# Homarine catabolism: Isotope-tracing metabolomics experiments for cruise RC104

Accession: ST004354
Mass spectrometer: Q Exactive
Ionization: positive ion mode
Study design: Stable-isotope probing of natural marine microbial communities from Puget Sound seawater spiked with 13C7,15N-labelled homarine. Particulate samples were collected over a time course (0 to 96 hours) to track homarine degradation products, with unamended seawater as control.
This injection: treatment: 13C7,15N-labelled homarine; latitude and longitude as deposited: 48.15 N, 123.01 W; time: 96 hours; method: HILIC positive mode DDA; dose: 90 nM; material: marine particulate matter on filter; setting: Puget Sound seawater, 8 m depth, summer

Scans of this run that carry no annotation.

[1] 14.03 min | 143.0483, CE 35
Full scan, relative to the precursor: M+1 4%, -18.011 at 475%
137.998:999 120.033:71 120.024:80
119.988:353 114.116:93 102.022:113
98.907:70 95.050:88 60.958:154
60.951:206

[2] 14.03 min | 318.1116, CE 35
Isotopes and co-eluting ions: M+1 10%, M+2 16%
318.111:161 313.106:999 295.096:782
293.080:49 290.090:809 288.074:174
272.079:181 272.043:145 271.992:36
270.065:197 268.048:118 254.033:278
248.044:475 234.028:38 230.033:155
219.017:69 218.012:144 128.055:41

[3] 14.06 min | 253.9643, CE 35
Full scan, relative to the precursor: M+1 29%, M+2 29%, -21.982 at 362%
253.964:200 250.854:32 248.960:47
248.947:361 230.949:999 212.938:981
139.940:33 126.997:39 103.960:35

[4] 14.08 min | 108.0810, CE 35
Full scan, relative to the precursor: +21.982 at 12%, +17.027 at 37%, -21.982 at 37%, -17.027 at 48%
108.081:999 61.921:18

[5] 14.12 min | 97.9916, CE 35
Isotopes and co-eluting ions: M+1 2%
56.966:999

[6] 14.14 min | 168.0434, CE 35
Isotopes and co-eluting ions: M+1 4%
168.043:145 163.038:327 163.020:156
145.028:999 145.010:163 144.031:25
143.048:53 140.022:164 140.004:55
125.038:83 122.012:347 121.994:48
120.033:646 104.001:29 102.022:781
101.025:26 100.025:30 84.012:63

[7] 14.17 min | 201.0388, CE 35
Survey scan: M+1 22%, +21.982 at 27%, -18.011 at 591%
196.013:153 195.988:323 178.023:713
172.980:213 172.973:248 160.012:428
155.007:385 154.969:681 154.963:189
153.010:113 139.015:999 136.996:266
136.959:287 134.999:169 128.143:109
126.932:118 98.985:210 83.049:119

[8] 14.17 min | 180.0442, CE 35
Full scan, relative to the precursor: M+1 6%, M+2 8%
177.144:27 176.025:38 174.991:89
158.014:38 157.028:120 156.981:82
153.009:79 152.023:220 139.018:49
138.055:28 134.999:75 134.012:999
118.035:35 116.002:753 97.992:435
78.883:25 56.966:762

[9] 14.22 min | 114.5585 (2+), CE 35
218.074:113 218.062:103 168.987:67
150.977:148 139.411:43 98.097:146
97.084:56 97.065:80 96.081:131
85.698:50 79.055:157 72.081:999
70.066:92 69.071:89 60.155:48
58.066:57 55.268:44 55.055:87

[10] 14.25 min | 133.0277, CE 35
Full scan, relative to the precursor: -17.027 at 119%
88.022:563 83.953:426 79.993:468
72.081:999 63.923:490

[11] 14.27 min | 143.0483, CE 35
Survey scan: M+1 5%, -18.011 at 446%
137.998:999 122.081:156 120.024:204
119.988:442 114.115:287 95.050:378
79.025:156 79.002:135 75.093:149
62.943:123 60.958:358 60.951:147

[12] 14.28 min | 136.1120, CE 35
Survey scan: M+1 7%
136.112:999 121.089:15
